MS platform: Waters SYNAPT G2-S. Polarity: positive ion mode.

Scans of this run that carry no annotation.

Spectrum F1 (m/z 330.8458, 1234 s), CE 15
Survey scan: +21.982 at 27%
135.8738	55
140.9210	70
174.9198	67
178.0079	49
184.0547	34
191.8325	47
196.8685	32
210.8739	71
215.0532	56
218.9522	37
226.0254	36
227.0522	33
240.8734	66
244.9483	41
249.8334	78
249.8432	38
251.8318	73
253.1584	36
261.8576	42
267.8435	100
268.8313	84
268.8678	56
269.8397	33
272.8600	36
274.8889	32
286.8793	53
287.8557	38
313.1243	53

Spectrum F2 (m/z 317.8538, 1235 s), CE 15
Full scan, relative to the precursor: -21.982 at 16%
116.9348	52
128.9469	81
132.9049	100
140.9170	30
153.0095	31
172.8736	39
174.8851	26
176.1332	48
185.8649	34
186.8786	26
188.8655	29
192.8807	35
196.8720	27
198.8333	30
198.8764	45
202.8702	27
207.8767	38
212.1528	40
212.8503	47
215.8266	27
215.8327	33
224.8316	34
232.8420	35
234.8669	62
236.8778	31
255.8770	27
291.0605	48
299.8547	27

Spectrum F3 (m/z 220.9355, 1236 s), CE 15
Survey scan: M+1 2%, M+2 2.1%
104.8998	30
111.8898	53
116.9064	49
148.1041	49
150.9147	32
151.1997	87
158.0811	32
161.9474	68
181.8807	36
189.1309	100
215.8778	38

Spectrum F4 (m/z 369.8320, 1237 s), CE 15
141.9190	55
162.8339	46
170.0036	41
186.9107	61
188.2202	82
189.1259	48
191.8325	75
198.9751	38
204.8309	43
207.8331	43
223.9412	46
232.8689	59
234.7930	52
235.8399	61
241.8785	39
264.8045	50
268.8318	45
276.8315	39
283.8038	43
284.7342	80
285.0042	45
285.2595	50
289.8326	100
292.8680	52
294.8386	41
312.8380	80
327.8631	39
344.0112	48

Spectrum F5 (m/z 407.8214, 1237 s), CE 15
127.8643	61
206.8638	48
207.9967	54
212.8729	61
214.8397	46
220.8871	48
231.1210	43
231.8474	56
248.8876	64
250.7803	52
254.8433	66
264.8044	71
265.8043	74
283.8130	49
285.8918	72
296.8310	48
304.7957	44
326.7980	62
328.0274	62
330.7675	56
332.7626	52
332.8145	62
348.7872	100
350.8366	77
351.7732	82
354.7756	46
390.9230	54
392.7488	49

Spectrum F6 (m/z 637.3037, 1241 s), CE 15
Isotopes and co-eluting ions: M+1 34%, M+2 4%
212.8773	51
223.9084	53
230.9052	100
230.9340	61
277.8685	40
287.0608	39
319.8258	46
363.0468	99
363.3566	40
375.3725	40
377.7694	58
394.7581	49
395.7342	89
442.7800	40
443.8182	42
484.7581	70
504.7873	46
512.7120	47
514.7615	53
524.7197	82
545.1587	65
551.6585	56
561.7039	49
562.6202	40
578.6800	53
597.6280	44
605.2015	75
609.7423	61

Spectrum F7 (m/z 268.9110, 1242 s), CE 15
128.9084	82
133.9304	34
136.8768	57
147.1157	100
176.9796	41
180.9726	34
182.9338	75
184.8580	77
189.8735	52
190.8716	45
209.8708	21
209.8759	54
209.8861	68
210.8800	57
210.9006	57
213.9491	36
222.8859	43
253.8100	43

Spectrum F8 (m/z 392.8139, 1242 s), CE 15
156.8930	31
172.8625	41
176.9070	27
188.8624	82
205.1950	45
222.9055	32
235.7926	43
244.8036	41
245.8201	100
246.8605	27
248.8837	49
255.7854	27
258.8181	32
258.8280	38
261.8018	28
264.8477	32
269.7888	81
275.8283	77
278.8714	51
288.7845	96
288.8183	32
299.1820	41
302.8000	49
307.8588	32
308.8681	41
344.7906	46
346.0369	55
347.9899	28

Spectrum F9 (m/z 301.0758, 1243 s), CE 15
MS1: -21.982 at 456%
116.9339	26
129.8658	31
132.9020	42
151.1646	42
156.8891	86
174.9632	61
175.8528	33
175.8565	71
175.8787	45
186.8769	27
186.9092	38
190.9313	38
195.8673	39
198.8331	23
205.8767	100
210.8450	26
210.8750	29
214.8322	34
214.8803	26
216.8341	35
217.9616	43
219.7565	26
223.8054	26
227.8862	29
234.8324	23
236.8517	25
242.8770	34
267.8936	26

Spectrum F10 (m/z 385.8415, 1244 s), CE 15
132.8605	78
189.8126	35
206.8323	33
206.9424	37
212.8284	74
221.0722	35
224.9168	60
233.8371	30
240.8378	34
251.8243	40
252.8541	39
254.8538	100
256.8494	39
264.7977	35
276.2907	56
276.8676	39
277.8369	61
279.8367	85
294.8460	40
298.2941	36
298.8054	30
299.8702	37
314.8116	32
319.8534	42
322.8326	30
323.8290	30
327.8017	42
348.7833	32

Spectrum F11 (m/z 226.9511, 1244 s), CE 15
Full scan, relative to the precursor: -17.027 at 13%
112.9004	64
132.9046	100
135.9097	41
184.9447	66
189.0306	98
197.9866	56
219.7665	54

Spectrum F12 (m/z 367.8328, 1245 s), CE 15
122.9809	58
138.9083	56
144.9283	54
158.8830	46
162.8963	49
187.0287	100
189.9754	65
204.8345	96
216.8490	54
220.8274	51
220.8565	47
221.2380	47
225.0533	40
249.8368	60
250.9618	56
256.8385	49
257.8272	39
271.7834	51
281.7951	51
282.8772	40
289.8462	49
293.8298	47
301.8335	46
304.8634	81
306.8646	56
308.8109	49
311.0755	65
328.2196	72

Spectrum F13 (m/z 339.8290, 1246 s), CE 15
131.0848	64
132.9049	100
139.9169	70
142.9573	48
154.8901	46
171.8550	64
178.8914	48
187.8291	50
188.8834	54
190.8408	56
190.8513	46
190.8730	64
192.8357	48
193.1819	42
216.0840	40
218.8680	42
220.8748	42
226.9107	42
233.8336	40
233.8620	86
234.8374	44
236.8412	54
248.8283	42
262.8679	58
263.8456	48
279.1852	52
282.8573	68
283.2682	42

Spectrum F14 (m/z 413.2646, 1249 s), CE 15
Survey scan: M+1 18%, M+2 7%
173.9427	61
174.1991	39
186.0257	39
186.1087	58
196.8989	64
209.8742	46
216.1274	97
233.8442	61
250.8148	66
251.8022	39
260.7641	42
262.7923	45
262.8649	52
266.8015	45
267.8042	65
268.8498	49
272.8042	45
279.8357	46
282.8058	100
283.1947	49
293.8113	42
305.0959	43
327.8057	39
330.8199	79
355.7983	64
379.7430	45
394.8015	63
396.7682	39

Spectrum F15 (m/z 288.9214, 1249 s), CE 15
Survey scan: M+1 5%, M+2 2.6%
114.8759	27
115.8654	21
126.8762	33
128.8749	18
132.9020	30
133.9046	18
160.0908	22
170.8708	29
177.9896	21
187.8867	26
193.8940	22
209.8759	28
210.8727	52
211.8758	22
212.0511	25
212.8424	18
212.8725	100
213.8323	19
222.8424	31
225.8562	29
229.8777	19
230.8833	26
231.8327	38
233.0932	22
245.8759	23
253.8174	44
258.8711	18

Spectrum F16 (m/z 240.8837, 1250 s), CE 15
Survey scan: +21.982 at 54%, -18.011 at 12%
190.8791	100
200.1234	50
213.8866	39

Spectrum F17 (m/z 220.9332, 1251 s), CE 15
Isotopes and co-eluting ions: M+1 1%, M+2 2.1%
132.9045	100
134.9178	72
169.0600	55
190.8741	64
196.1040	70

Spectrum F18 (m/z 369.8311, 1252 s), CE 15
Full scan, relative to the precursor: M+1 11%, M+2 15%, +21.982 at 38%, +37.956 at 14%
158.0476	42
170.8643	55
178.0726	100
178.8715	49
178.9024	47
188.0757	64
190.9343	40
197.8582	38
202.8380	62
214.8351	53
231.8893	62
236.8344	58
237.8302	42
240.7736	49
244.8138	42
247.8951	40
249.1184	38
252.8691	45
256.8593	43
282.7902	43
290.8927	45
292.8037	44
292.8554	62
303.7845	53
310.8225	38
326.8372	57
333.8171	53
343.8232	38

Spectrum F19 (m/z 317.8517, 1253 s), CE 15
129.0694	100
137.8771	40
158.9156	69
164.9955	50
173.9238	48
174.8767	44
181.9317	85
189.2290	73
190.8738	48
198.8347	69
209.8556	40
214.8289	44
214.8805	48
219.1337	40
222.8369	50
222.8827	50
231.8793	58
232.8320	58
237.8377	54
239.8738	56
240.8639	85
241.8758	52
250.8508	85
253.8221	46
268.1398	71
272.8888	54
278.8531	58
292.8237	44

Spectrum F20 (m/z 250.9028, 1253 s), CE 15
132.9056	90
135.9265	28
156.8903	64
158.8955	28
182.9385	47
191.9732	38
192.9469	64
202.9234	100
214.8306	38
225.9901	77

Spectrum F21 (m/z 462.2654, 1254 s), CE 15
147.0653	69
158.9294	49
161.1329	32
188.0558	39
189.1658	35
209.1312	46
228.1855	42
229.1544	34
252.0763	51
253.0809	48
258.7542	32
260.1592	35
271.8790	39
278.8357	59
280.9309	48
293.8248	35
313.7577	42
325.7842	61
332.8340	48
340.8056	35
343.0879	59
352.8021	38
357.7290	100
364.7700	39
379.7854	52
419.7704	37
419.7895	48
444.7375	34

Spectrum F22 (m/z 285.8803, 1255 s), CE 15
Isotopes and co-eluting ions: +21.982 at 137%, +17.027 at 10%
114.8755	6
116.9313	6
147.9120	6
151.8918	9
153.0676	6
153.9422	14
169.9252	7
170.9280	6
172.8565	10
180.8945	8
188.0539	13
192.8749	6
193.0482	5
194.8687	6
195.8421	9
198.9318	8
209.8730	100
210.8736	5
211.8858	17
213.8696	5
225.8972	8
227.8842	50
229.8784	7
230.8750	6
240.8427	13
249.9773	6
250.9037	14
251.8959	7

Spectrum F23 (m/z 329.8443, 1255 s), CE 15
112.9237	44
194.8409	41
194.9562	100
196.8887	31
200.8267	32
209.8295	47
209.8385	31
214.9167	45
215.8985	59
217.2541	33
220.8643	45
231.8183	79
231.8427	79
232.8234	54
250.8459	45
251.1057	31
251.8334	40
252.8493	46
252.9029	31
269.8459	46
270.8423	42
270.8530	52
271.8502	97
278.8159	47
287.8477	81
288.8578	92
289.8443	31
305.8564	32

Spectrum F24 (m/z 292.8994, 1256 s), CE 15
125.8931	37
156.8876	44
164.9257	39
166.9186	57
171.8578	29
180.8757	30
180.8996	40
184.8862	87
185.8859	50
191.8482	30
192.8661	28
202.8658	31
207.9055	34
209.8705	51
210.8419	37
210.8849	100
211.8887	37
216.7905	39
217.8572	36
227.8802	74
232.8354	36
247.8683	30
248.8861	43
255.8797	42
257.8816	53
260.8916	33
273.8174	36
277.8722	39

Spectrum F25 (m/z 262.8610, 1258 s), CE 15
103.0543	43
157.8976	43
160.8640	63
173.0728	80
204.8368	89
207.9275	77
210.9545	100
228.8871	63

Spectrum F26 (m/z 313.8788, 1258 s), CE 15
109.0487	41
121.0809	32
132.9047	26
140.9618	23
144.8653	31
145.8946	21
162.8308	23
187.8288	44
188.8352	36
189.0261	56
189.8277	72
191.8475	60
195.8917	32
204.8350	37
205.0967	21
209.8735	22
213.8755	31
216.8262	25
216.8358	31
217.8622	91
224.9234	26
226.8944	35
227.8831	22
233.8382	38
242.8487	30
249.8350	33
251.7580	25
266.8419	100

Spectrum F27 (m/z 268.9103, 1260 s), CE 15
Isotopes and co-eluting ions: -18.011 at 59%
122.9496	28
125.8847	34
138.9599	53
140.9604	54
147.0574	25
156.8947	32
162.9126	22
167.2188	29
173.8757	29
182.9218	22
192.8747	100
193.8661	32
198.9041	34
202.0652	24
206.2638	43
209.8757	57
210.2637	28
210.8828	50
211.0641	24
212.8683	29
221.8103	56
224.9091	22
227.8772	24
229.8944	32
230.8781	25
236.8764	26
253.0483	28
258.2117	24

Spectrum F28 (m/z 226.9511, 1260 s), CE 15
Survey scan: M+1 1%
133.9118	45
149.9065	34
151.1082	68
151.9094	43
159.0853	43
185.1340	32
186.9597	52
190.8736	34
209.2107	100
210.9894	66

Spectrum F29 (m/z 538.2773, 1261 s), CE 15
148.0036	100
236.8781	29
275.0923	31
293.7963	27
294.8109	19
297.8598	18
313.0729	23
333.8278	25
336.1299	18
339.7713	20
356.8065	67
366.7639	35
376.2634	18
388.7467	34
388.7743	18
390.7460	23
405.7531	23
431.7781	22
436.7263	63
442.9319	44
458.6917	20
472.8457	24
475.7556	35
498.4549	21
502.2545	23
502.2698	18
503.7654	18
520.2614	26

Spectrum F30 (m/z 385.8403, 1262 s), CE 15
136.0642	32
172.8616	35
172.8840	41
184.9051	65
190.0432	48
192.8918	45
196.9175	61
200.8508	48
232.8126	38
256.8476	100
264.8021	42
266.8316	35
267.8114	34
270.8279	54
273.8498	41
273.8605	92
281.8030	55
281.8092	73
291.8665	35
294.8349	62
301.8487	34
306.8478	38
315.8549	35
323.8233	42
325.8380	49
326.8035	55
345.8012	68
345.8210	55

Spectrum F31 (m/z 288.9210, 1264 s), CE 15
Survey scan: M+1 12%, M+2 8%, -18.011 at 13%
128.8715	40
128.9852	36
132.9046	36
144.8673	85
152.9073	80
158.8647	32
158.8696	33
160.9226	42
162.9345	40
173.8675	69
173.9066	60
180.8801	55
189.9806	40
195.8746	33
199.8292	36
209.8758	56
210.8716	100
211.8652	35
211.8736	45
212.8686	75
214.8864	44
218.1186	38
222.8899	36
227.8831	54
229.8730	35
230.8721	36
241.8402	33
254.8422	42

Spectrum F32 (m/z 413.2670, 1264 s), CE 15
164.9327	52
178.9077	45
197.9612	75
220.9942	89
222.9088	37
230.9268	39
260.7675	72
260.8575	38
261.7770	77
265.8122	100
267.8516	59
272.7885	68
278.8857	62
279.0718	55
284.8046	39
304.7551	52
304.8394	46
308.9037	39
310.8072	46
313.8029	60
325.7828	45
327.8076	80
335.0390	53
348.0157	42
351.7928	39
355.7924	90
357.7664	39
409.9418	51

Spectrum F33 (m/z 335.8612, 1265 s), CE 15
144.9329	51
150.9127	26
151.9258	39
168.0078	35
171.8576	100
185.8035	32
186.9241	24
188.8400	35
189.1606	24
193.8427	29
200.8662	45
202.8787	23
204.8288	22
204.8359	36
206.8423	37
206.8492	52
206.8958	22
206.9008	33
216.8742	36
224.9074	29
224.9129	47
233.8297	35
252.8334	51
258.0063	29
259.7972	24
271.8498	31
274.8218	33
279.9902	31

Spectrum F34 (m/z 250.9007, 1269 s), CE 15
143.8548	22
144.9171	18
148.9100	42
149.9086	44
150.9140	100
158.8989	52
165.0672	45
185.8884	36
186.9121	36
190.8506	25

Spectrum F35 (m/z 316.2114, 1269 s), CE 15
107.0852	51
146.0834	49
171.8550	37
193.8295	30
197.8392	72
198.8807	26
198.9082	89
210.8344	33
211.8458	61
211.8688	75
212.8858	40
213.8466	46
215.8425	26
218.8222	49
228.0923	26
229.9047	42
234.8419	46
235.8533	47
237.8360	46
238.8691	37
240.2226	39
252.8644	33
254.8321	35
264.8716	100
265.8229	40
298.8703	37

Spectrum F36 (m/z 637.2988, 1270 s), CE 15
163.0331	57
178.0612	40
229.8570	55
246.1570	47
309.9446	45
385.7637	40
390.7215	40
390.8127	49
399.7399	47
412.7478	100
417.7539	89
418.7784	60
430.7438	43
438.7015	49
440.3224	40
445.7274	40
447.3157	40
459.8170	53
460.2986	38
462.6683	43
464.6964	51
491.0135	38
535.7290	47
550.1966	47
557.7120	55
574.6613	72
593.2577	79
622.7529	70

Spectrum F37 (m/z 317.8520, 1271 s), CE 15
116.9348	45
116.9442	78
131.0096	43
133.9168	73
144.9316	100
174.9343	51
178.9397	55
185.1798	47
187.8858	53
191.1771	59
193.8416	80
201.9426	67
209.1338	67
210.1310	67
211.9048	59
218.8422	88
222.8756	82
229.8458	73
229.8546	63
231.9553	39
239.8311	39
250.8495	73
253.1185	51
254.8718	67
265.0612	47
273.8611	39
284.8449	75
291.1001	45

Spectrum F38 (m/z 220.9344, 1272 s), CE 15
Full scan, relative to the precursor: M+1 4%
124.9686	26
132.9052	28
149.0412	40
149.9068	48
152.0586	34
157.8512	31
190.9965	100

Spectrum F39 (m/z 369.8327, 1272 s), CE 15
141.9710	51
178.8264	53
191.8446	42
204.9434	40
205.8338	40
208.1913	47
209.8840	68
210.8666	96
218.8221	39
232.8326	96
236.9691	61
248.8236	100
266.8148	56
266.9932	61
267.8435	68
269.8289	46
270.7884	39
277.8156	79
282.1401	53
289.7992	44
293.8825	46
294.9275	56
300.8182	88
309.7985	47
320.8548	46
331.6513	54
334.8711	61
336.8609	44

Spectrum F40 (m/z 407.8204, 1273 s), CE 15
161.0073	36
204.8397	57
212.8539	44
212.8826	41
238.8197	33
242.9075	32
246.8056	56
256.8421	44
262.8015	45
264.8083	31
271.8560	35
272.8351	29
283.2832	36
285.8134	31
294.7848	31
296.8337	84
297.7996	44
303.7702	31
316.8086	100
322.8321	45
326.7920	68
330.9392	65
332.8583	41
333.8176	32
345.8096	29
352.6546	35
380.7574	36
391.8006	45

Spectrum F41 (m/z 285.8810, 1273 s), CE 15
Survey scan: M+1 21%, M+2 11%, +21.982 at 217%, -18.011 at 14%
127.8765	13
132.9046	9
134.9426	9
136.8823	8
146.8626	13
160.9369	17
162.8752	10
172.8621	15
173.8657	9
173.9012	8
192.8254	11
194.8754	21
197.0531	13
209.8707	100
209.8763	86
210.8701	9
210.8793	15
211.8691	26
212.8664	22
218.1024	28
227.8873	31
244.1622	11
245.8793	18
245.8959	16
250.8979	14
257.8062	15
269.1866	12
270.0551	10

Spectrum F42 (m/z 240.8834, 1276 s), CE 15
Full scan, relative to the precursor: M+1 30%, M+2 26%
107.0866	61
152.9026	55
223.1472	100

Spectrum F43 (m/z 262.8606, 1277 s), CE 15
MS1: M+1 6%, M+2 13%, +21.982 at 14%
112.9236	27
131.0506	35
141.9198	64
190.8953	46
202.9139	27
204.0621	42
205.0995	38
205.7732	27
206.9174	35
211.8709	46
218.8908	37
218.8979	100
246.9944	36

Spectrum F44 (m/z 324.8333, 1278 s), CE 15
155.8816	14
156.8928	15
157.0286	15
171.8607	32
187.8319	62
189.8488	13
192.8357	17
205.8398	31
206.8287	16
217.8664	22
218.8325	17
224.8648	16
224.8874	21
226.8450	22
233.8351	20
239.1068	26
240.8567	26
249.8300	21
251.8397	15
266.8295	21
266.8930	17
268.8848	19
269.8445	100
270.8368	14
270.8472	24
271.8467	38
287.8538	63
291.8429	24

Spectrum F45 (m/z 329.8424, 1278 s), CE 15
132.9035	38
136.9314	33
140.9184	32
149.9122	27
156.8848	24
156.8963	49
171.8598	25
172.8928	23
178.0614	22
186.9211	39
191.8506	21
202.0729	24
202.1569	24
204.8884	25
212.8252	27
214.9188	30
216.9195	25
240.8421	31
241.8452	23
245.8445	24
249.8335	68
250.8633	23
253.8387	24
254.8361	26
269.8460	37
270.8560	34
287.8504	100
288.8576	56

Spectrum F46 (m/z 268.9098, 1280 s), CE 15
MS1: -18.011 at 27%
112.9051	16
122.9494	19
136.0642	26
150.9147	21
166.9312	29
171.8561	21
178.9052	20
187.8546	20
189.8699	43
192.8672	44
194.9192	24
198.9276	26
200.8541	48
204.9065	17
205.8620	52
209.8775	49
210.8845	65
211.8761	22
212.8349	18
212.8710	46
213.8640	21
224.8334	24
224.9128	33
228.8904	29
233.8537	17
247.9936	27
250.8623	100
264.8048	28

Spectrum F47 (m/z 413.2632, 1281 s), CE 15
147.0441	73
155.0153	42
217.8965	45
226.8669	44
230.9457	50
243.0159	50
249.1041	45
251.8474	42
257.8231	79
262.7709	79
265.8352	87
267.8078	92
270.8458	55
291.8088	47
294.7861	45
294.8335	87
299.8336	45
301.8102	65
306.8664	47
310.7739	44
323.8228	100
330.8354	71
332.8340	47
349.7465	55
352.8566	79
355.7593	47
358.7618	44
380.7745	45

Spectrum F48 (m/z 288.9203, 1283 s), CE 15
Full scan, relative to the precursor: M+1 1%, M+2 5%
128.8725	41
130.9440	33
133.0998	34
144.9269	28
145.0658	40
156.8955	31
164.8959	23
172.8605	51
172.9218	33
173.8749	29
174.0895	31
174.8768	29
179.9355	29
199.8406	27
202.2517	41
202.8902	33
211.8636	30
211.8727	100
212.8985	25
214.8258	40
214.8683	40
222.1441	65
229.8719	36
230.9060	31
233.8236	31
234.1120	29
242.8592	49
268.7430	40

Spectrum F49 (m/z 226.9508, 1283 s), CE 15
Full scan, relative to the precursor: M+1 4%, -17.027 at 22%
110.9053	68
110.9555	56
121.0280	54
123.1189	68
132.9044	100
134.9076	49
134.9187	51
134.9422	37
136.9064	78
138.8660	37
140.9118	34
146.9104	76
147.0773	39
149.9067	85
156.8862	98
166.9337	56
167.8674	68
206.7664	34
214.0882	63

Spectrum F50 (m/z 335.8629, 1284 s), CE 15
143.0851	20
150.9127	23
150.9167	38
180.9010	17
188.8413	28
190.8383	53
190.8522	19
191.8427	17
193.8264	24
206.8290	20
208.8552	20
222.9319	30
226.8367	23
231.8094	24
246.9500	25
251.8391	23
254.8434	100
256.8085	23
267.3036	18
271.8394	21
272.8783	31
277.7975	23
279.8370	23
290.8327	20
296.1964	23
302.8219	21
307.2149	22
318.8578	20

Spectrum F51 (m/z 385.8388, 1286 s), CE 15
103.0549	100
105.0646	34
105.0683	58
116.1039	29
132.0222	32
145.0632	40
164.0903	35
170.9936	35
178.0728	28
197.0068	33
211.0515	38
212.8572	68
215.0757	67
216.1446	29
226.8676	55
229.1004	33
229.8582	51
244.8446	46
247.8427	31
249.0557	67
269.8519	96
279.8427	72
307.8418	45
321.8319	55
324.8300	88
331.1336	33
349.0254	47
367.0385	29
